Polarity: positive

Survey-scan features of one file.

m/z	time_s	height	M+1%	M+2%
578.524	989	8.0e1	-	-
144.981	989	6.9e1	-	-
582.551	989	6.6e1	-	-
711.604	989	1.6e1	-	-
671.552	989	3.0e1	-	-
533.445	989	2.7e1	-	-
557.423	989	1.4e1	-	-
567.519	990	4.5e1	-	-
413.244	990	3.6e1	-	-
700.604	990	3.6e1	-	-
627.504	990	3.4e1	-	-
587.464	990	2.5e1	-	-
103.963	990	2.3e1	-	-
393.276	990	1.4e1	-	-
562.487	990	5.6e1	-	-
631.550	990	3.6e1	-	-
569.534	990	2.7e1	-	-
580.539	991	8.3e1	-	-
604.533	991	7.1e1	-	-
588.494	991	4.8e1	-	-
548.470	991	4.8e1	-	-
642.539	991	4.2e1	-	-
628.539	991	4.0e1	-	-
546.463	991	3.8e1	-	-
657.557	991	3.0e1	-	-
586.476	991	2.9e1	-	-
391.268	991	1.8e1	-	-
568.538	991	7.2e1	-	-
578.515	991	6.9e1	-	-
616.520	991	5.2e1	-	-
550.499	991	4.7e1	-	-
619.546	991	4.5e1	-	-
526.491	991	4.3e1	-	-
413.253	991	4.3e1	-	-
553.499	991	3.6e1	-	-
693.635	991	3.0e1	-	-
537.467	991	3.0e1	-	-
441.277	991	3.0e1	-	-
485.322	991	2.0e1	-	-
304.956	991	1.8e1	-	-
654.644	991	1.8e1	-	-
576.497	992	6.5e1	-	-
666.621	992	4.7e1	-	-
623.580	992	4.0e1	-	-
170.095	992	1.8e1	-	-
632.561	992	7.3e1	-	-
665.632	992	2.3e1	-	-
506.434	992	2.0e1	-	-
482.433	992	1.9e1	-	-
566.514	993	6.4e1	-	-
593.534	993	5.2e1	-	-
635.574	993	5.2e1	-	-
631.537	993	4.2e1	-	-
577.503	993	4.2e1	-	-
229.133	993	3.1e1	-	-
570.550	993	2.7e1	-	-
745.635	993	1.5e1	-	-
596.560	993	6.5e1	-	-
634.565	993	6.1e1	-	-
182.186	993	2.2e1	-	-
217.095	993	1.5e1	-	-
644.562	994	5.1e1	-	-
633.563	994	5.1e1	-	-
553.512	994	4.7e1	-	-
567.515	994	4.3e1	-	-
565.511	994	4.2e1	-	-
563.475	994	3.7e1	-	-
675.592	994	3.3e1	-	-
427.265	994	2.9e1	-	-
515.315	994	1.8e1	-	-
648.572	994	6.8e1	-	-
609.565	994	5.1e1	-	-
623.572	994	5.0e1	-	-
692.626	994	4.1e1	-	-
508.450	994	2.5e1	-	-
630.548	995	5.9e1	-	-
581.525	995	4.6e1	-	-
708.651	995	3.2e1	-	-
561.469	995	2.8e1	-	-
533.426	995	2.6e1	-	-
744.632	995	2.2e1	-	-
608.560	995	7.9e1	-	-
602.516	995	5.7e1	-	-
664.600	995	5.7e1	-	-
678.623	995	5.4e1	-	-
619.537	995	4.8e1	-	-
670.558	995	4.2e1	-	-
534.460	995	4.1e1	-	-
551.493	995	3.8e1	-	-
601.489	995	3.6e1	-	-
589.487	995	3.4e1	-	-
139.989	995	1.5e1	-	-
620.558	996	7.9e1	-	-
265.954	996	4.9e1	-	-
575.480	996	4.2e1	-	-
103.960	996	1.9e1	-	-
674.593	996	6.2e1	-	-
565.501	996	4.9e1	-	-
672.582	996	4.8e1	-	-
583.557	996	3.5e1	-	-
572.465	996	2.8e1	-	-
695.600	996	2.5e1	-	-
632.552	997	6.2e1	-	-
550.487	997	5.9e1	-	-
568.538	997	5.9e1	-	-
637.587	997	5.5e1	-	-
605.531	997	5.4e1	-	-
579.522	997	4.9e1	-	-
586.495	997	3.5e1	-	-
681.624	997	2.9e1	-	-
535.449	997	2.6e1	-	-
532.437	997	2.4e1	-	-
703.614	997	1.9e1	-	-
693.510	997	1.6e1	-	-
616.527	998	5.9e1	-	-
576.509	998	5.5e1	-	-
665.617	998	3.8e1	-	-
129.989	998	3.4e1	-	-
560.477	998	3.3e1	-	-
229.138	998	3.2e1	-	-
689.611	998	2.7e1	-	-
663.592	998	4.1e1	-	-
615.512	998	3.6e1	-	-
504.405	998	1.9e1	-	-
540.510	999	4.1e1	-	-
661.578	999	3.6e1	-	-
399.291	999	1.7e1	-	-
638.607	999	4.9e1	-	-
649.576	999	4.0e1	-	-
443.303	999	2.4e1	-	-
559.453	999	2.3e1	-	-
656.549	1000	3.5e1	-	-
673.581	1000	3.0e1	-	-
525.481	1000	2.4e1	-	-
520.227	1000	1.7e1	-	-
609.555	1000	5.4e1	-	-
550.500	1000	4.7e1	-	-
167.033	1000	3.9e1	-	-
601.501	1000	3.0e1	-	-
541.511	1000	2.0e1	-	-
783.509	1001	4.7e1	-	-
686.581	1001	3.4e1	-	-
640.515	1001	3.2e1	-	-
637.601	1001	3.1e1	-	-
584.549	1001	2.7e1	-	-
520.438	1001	2.5e1	-	-
597.572	1001	2.5e1	-	-
611.574	1001	2.5e1	-	-
701.643	1001	1.4e1	-	-
582.549	1001	6.5e1	-	-
647.567	1001	3.6e1	-	-
273.156	1001	3.6e1	-	-
436.323	1001	2.3e1	-	-
634.573	1002	7.8e1	-	-
671.559	1002	2.8e1	-	-
699.575	1002	2.5e1	-	-
580.532	1002	8.3e1	-	-
624.587	1002	7.3e1	-	-
657.551	1002	3.5e1	-	-
726.618	1002	2.9e1	-	-
556.531	1002	2.5e1	-	-
696.570	1002	2.1e1	-	-
554.509	1003	5.0e1	-	-
630.545	1003	4.6e1	-	-
441.287	1003	3.4e1	-	-
494.426	1003	2.5e1	-	-
103.963	1003	2.5e1	-	-
170.093	1003	1.5e1	-	-
593.518	1003	5.5e1	-	-
158.962	1003	4.2e1	-	-
629.518	1003	3.7e1	-	-
146.981	1003	3.4e1	-	-
525.472	1003	2.7e1	-	-
572.472	1003	2.6e1	-	-
186.147	1003	2.0e1	-	-
466.400	1003	1.7e1	-	-
648.586	1004	7.1e1	-	-
596.549	1004	6.8e1	-	-
664.599	1004	6.7e1	-	-
635.579	1004	5.2e1	-	-
600.492	1004	4.5e1	-	-
656.562	1004	3.5e1	-	-
696.604	1004	3.4e1	-	-
587.491	1004	2.7e1	-	-
102.135	1004	2.4e1	-	-
505.392	1004	1.9e1	-	-
723.552	1004	1.5e1	-	-
566.520	1004	7.9e1	-	-
564.502	1004	7.1e1	-	-
607.555	1004	5.9e1	-	-
536.481	1004	4.8e1	-	-
540.505	1004	4.8e1	-	-
645.552	1004	4.8e1	-	-
672.565	1004	4.0e1	-	-
562.482	1005	5.4e1	-	-
614.507	1005	4.6e1	-	-
524.480	1005	4.1e1	-	-
708.645	1005	3.9e1	-	-
657.536	1005	3.3e1	-	-
496.444	1005	2.5e1	-	-
578.516	1005	7.3e1	-	-
610.579	1005	5.8e1	-	-
619.548	1005	5.5e1	-	-
574.487	1005	4.0e1	-	-
510.471	1005	3.1e1	-	-
583.554	1005	2.8e1	-	-
691.630	1005	2.7e1	-	-
304.962	1005	2.0e1	-	-
646.569	1006	6.6e1	-	-
660.588	1006	6.0e1	-	-
560.482	1006	3.3e1	-	-
700.601	1006	3.2e1	-	-
508.450	1006	3.1e1	-	-
685.572	1006	2.5e1	-	-
509.452	1006	1.9e1	-	-
485.334	1006	1.5e1	-	-
527.488	1006	1.5e1	-	-
620.551	1006	8.5e1	-	-
608.551	1006	8.4e1	-	-
568.534	1006	7.2e1	36	-
636.585	1006	6.7e1	-	-
678.630	1006	5.4e1	-	-
588.498	1006	4.9e1	-	-
567.519	1006	4.4e1	-	-
661.578	1006	3.7e1	-	-
684.585	1006	3.5e1	-	-
728.622	1006	2.5e1	-	-
724.610	1006	2.2e1	-	-
102.098	1006	2.1e1	-	-
618.549	1007	8.3e1	-	-
634.569	1007	7.9e1	-	-
650.598	1007	7.4e1	-	-
144.983	1007	5.6e1	-	-
652.624	1007	4.7e1	-	-
549.470	1007	3.8e1	-	-
641.532	1007	3.3e1	-	-
512.482	1007	3.1e1	-	-
551.489	1007	3.0e1	-	-
655.524	1007	3.0e1	-	-
532.444	1007	2.8e1	-	-
582.546	1007	7.5e1	-	-
609.564	1007	5.2e1	-	-
537.474	1007	2.7e1	-	-
542.081	1008	5.8e1	-	-
543.075	1008	5.7e1	34	-
538.490	1008	5.1e1	-	-
621.395	1008	4.8e1	-	-
633.547	1008	4.3e1	-	-
663.591	1008	4.0e1	-	-
550.495	1008	5.6e1	-	-
704.624	1008	4.1e1	-	-
510.465	1008	3.4e1	-	-
111.021	1008	1.6e1	-	-
634.579	1009	6.9e1	-	-
644.549	1009	6.4e1	-	-
821.466	1009	2.6e1	-	-
182.186	1009	2.5e1	-	-
547.454	1009	2.2e1	-	-
226.945	1009	4.8e1	-	-
563.478	1009	4.3e1	-	-
567.530	1009	3.8e1	-	-
645.541	1009	3.7e1	-	-
682.582	1009	3.5e1	-	-
577.503	1010	4.5e1	-	-
572.473	1010	3.0e1	-	-
561.459	1010	2.9e1	-	-
539.479	1010	2.9e1	-	-
715.502	1010	1.6e1	-	-
562.491	1010	5.5e1	-	-
674.587	1010	5.2e1	-	-
524.477	1010	4.2e1	-	-
624.581	1011	6.4e1	-	-
623.575	1011	5.8e1	-	-
536.471	1011	4.1e1	-	-
575.480	1011	3.8e1	-	-
129.991	1011	3.7e1	-	-
512.477	1011	3.0e1	-	-
668.554	1011	2.8e1	-	-
103.960	1011	1.7e1	-	-
566.524	1011	8.1e1	-	-
548.469	1011	4.3e1	-	-
732.639	1011	3.5e1	-	-
146.980	1011	2.5e1	-	-
523.449	1011	2.4e1	-	-
478.389	1011	1.7e1	-	-
531.342	1011	1.6e1	-	-
646.562	1012	6.8e1	-	-
621.553	1012	6.0e1	-	-
605.533	1012	5.8e1	-	-
635.574	1012	5.3e1	-	-
649.581	1012	4.6e1	-	-
565.503	1012	4.5e1	-	-
663.603	1012	4.5e1	-	-
659.552	1012	3.1e1	-	-
186.145	1012	1.4e1	-	-
576.501	1012	6.2e1	-	-
595.546	1012	5.2e1	-	-
672.582	1012	5.1e1	-	-
696.595	1012	4.4e1	-	-
626.599	1012	3.9e1	-	-
693.632	1012	2.5e1	-	-
552.504	1013	8.0e1	-	-
690.619	1013	5.7e1	-	-
560.477	1013	4.6e1	-	-
718.645	1013	3.6e1	-	-
532.415	1013	3.5e1	-	-
703.615	1013	3.4e1	-	-
612.488	1013	2.8e1	-	-
674.599	1013	6.7e1	-	-
652.603	1013	6.3e1	-	-
524.469	1013	5.5e1	-	-
526.490	1013	4.6e1	-	-
704.626	1013	4.0e1	-	-
534.464	1013	3.7e1	-	-
508.438	1013	3.0e1	-	-
533.440	1013	2.8e1	-	-
494.431	1013	2.4e1	-	-
492.408	1013	2.3e1	-	-
471.285	1013	2.2e1	-	-
102.091	1013	2.1e1	-	-
701.590	1013	2.0e1	-	-
618.544	1014	7.9e1	-	-
636.574	1014	7.2e1	-	-
646.577	1014	6.1e1	-	-
619.552	1014	5.6e1	-	-
538.495	1014	5.4e1	-	-
536.481	1014	5.2e1	-	-
631.536	1014	4.5e1	-	-
498.457	1014	2.4e1	-	-
236.975	1014	2.4e1	-	-
748.677	1014	2.3e1	-	-
711.609	1014	2.1e1	-	-
509.469	1014	1.7e1	-	-
580.529	1014	7.8e1	-	-
692.634	1014	6.6e1	-	-
602.510	1014	5.5e1	-	-
700.610	1014	4.1e1	-	-
546.452	1014	3.1e1	-	-
518.434	1014	2.4e1	-	-
197.970	1014	1.7e1	-	-
608.569	1015	8.3e1	54	-
568.525	1015	6.9e1	45	-
619.541	1015	6.0e1	-	-
605.522	1015	4.5e1	-	-
570.540	1015	3.7e1	-	-
158.961	1015	3.3e1	-	-
722.641	1015	3.3e1	-	-
707.630	1015	3.0e1	-	-
728.633	1015	2.8e1	-	-
715.653	1015	1.8e1	-	-
578.520	1015	8.3e1	-	-
226.948	1015	6.9e1	-	-
554.518	1015	6.4e1	-	-
540.498	1015	5.7e1	-	-
548.481	1015	5.2e1	-	-
678.613	1015	5.1e1	-	-
614.506	1015	4.7e1	-	-
680.625	1015	4.5e1	-	-
690.611	1015	4.2e1	-	-
686.590	1015	4.1e1	-	-
670.559	1015	3.7e1	-	-
520.450	1015	3.3e1	-	-
547.456	1015	2.8e1	-	-
182.187	1015	2.6e1	-	-
653.502	1015	1.7e1	-	-
740.605	1015	1.5e1	-	-
304.285	1015	1.4e1	-	-
646.564	1016	8.0e1	64	-
650.592	1016	6.9e1	-	-
616.524	1016	5.9e1	-	-
581.534	1016	5.6e1	-	-
591.518	1016	4.4e1	-	-
628.532	1016	4.4e1	-	-
656.537	1016	3.8e1	-	-
659.572	1016	3.7e1	-	-
637.589	1016	3.7e1	-	-
580.540	1016	8.5e1	-	-
564.497	1016	6.0e1	-	-
566.513	1016	5.6e1	-	-
642.521	1016	3.2e1	-	-
549.459	1016	2.8e1	-	-
556.529	1016	2.8e1	-	-
217.100	1016	2.0e1	-	-
607.543	1017	5.6e1	-	-
649.578	1017	5.2e1	-	-
652.616	1017	4.3e1	-	-
546.464	1017	2.3e1	-	-
770.663	1017	2.0e1	-	-
725.557	1017	1.5e1	-	-
552.504	1017	6.2e1	-	-
562.483	1017	5.8e1	-	-
579.519	1017	5.5e1	-	-
671.574	1017	2.9e1	-	-
391.273	1018	3.5e1	-	-
419.287	1018	2.9e1	-	-
376.299	1019	7.5e1	26	-
375.287	1019	2.8e1	-	-
296.280	1019	1.4e1	-	-
211.162	1020	4.7e1	-	-
954.532	1020	2.8e1	-	-
